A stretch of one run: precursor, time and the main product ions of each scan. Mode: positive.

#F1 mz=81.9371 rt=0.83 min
55.9341 100
56.9443 14
68.0208 14

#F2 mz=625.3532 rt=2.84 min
115.9559 2
140.0630 2
291.1741 1
313.1744 1
328.1791 1
376.2004 3
384.1645 1
400.2261 2
427.1351 1
445.2416 1
498.2917 3
524.0300 1
536.2653 1
579.8266 1
597.3522 8
598.3673 3
607.3509 1
610.3531 4
625.3555 100

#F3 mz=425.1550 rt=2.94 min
59.0489 29
60.0511 26
68.0487 45
69.0308 100
80.0227 57
83.0483 85
92.0590 85
104.0060 36
119.0472 91
141.0478 91
196.1043 50
221.1030 44
245.1212 31
270.8163 55
305.0598 33

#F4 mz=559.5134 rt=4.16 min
89.0603 9
95.0813 11
121.0627 5
209.1170 2
242.2842 12
283.0493 6
293.0609 2
319.2203 8
334.2143 1
384.7816 3
425.0754 3
447.2020 3
457.2610 4
515.3252 7
517.3413 4
559.5151 100

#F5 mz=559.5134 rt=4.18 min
89.0577 2
98.0940 8
100.8587 6
140.0678 7
229.1535 4
366.8381 3
418.2235 1
427.2022 2
457.2406 1
516.3085 4
559.5141 100

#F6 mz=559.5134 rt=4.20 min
58.0741 4
119.0831 1
140.0661 5
173.0933 1
205.1201 3
321.2248 3
344.0182 1
469.3017 4
482.4311 3
493.2414 10
503.3886 2
559.5151 100

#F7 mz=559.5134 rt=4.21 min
149.8792 5
188.0382 3
211.0577 10
379.3205 2
463.1718 1
499.3276 4
500.3143 2
501.3358 2
515.3249 9
559.5177 100

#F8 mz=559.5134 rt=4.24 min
69.0676 1
72.0809 8
129.9878 5
174.9024 6
202.9812 6
241.0934 2
241.1646 1
343.7043 7
387.2527 2
432.0620 6
457.2807 4
515.3116 5
559.5131 100

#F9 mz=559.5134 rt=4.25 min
84.0787 5
169.0424 2
278.7774 1
285.1823 1
287.2116 6
323.2602 3
325.8018 3
334.3256 3
399.6948 1
427.2742 2
458.2717 1
492.1188 3
515.3204 1
516.3257 6
557.3622 2
559.5122 100

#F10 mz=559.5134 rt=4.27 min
72.0444 4
86.1003 3
271.1567 5
447.3034 3
476.2706 1
515.3122 9
559.5192 100

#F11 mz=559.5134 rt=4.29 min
156.9839 3
160.0317 7
189.1598 2
211.0291 1
231.1072 4
301.1711 1
367.9428 3
457.2789 3
501.2889 7
545.3687 3
559.5161 100

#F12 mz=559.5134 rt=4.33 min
126.0563 4
139.0745 2
180.1066 1
265.2713 7
433.3069 2
474.2881 3
475.2599 2
488.3289 1
495.8393 3
515.3535 1
517.9218 2
556.8655 2
559.5170 100

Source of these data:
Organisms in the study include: Scopulariopsis sp, Beauveria sp.
Instrument: 6545 Quadrupole Time-of-Flight
Material: fungal culture extract
Extract: ethyl acetate
Strain: CMB-F338
Project: FISH LIBRARY Lipodepsipeptides
MassIVE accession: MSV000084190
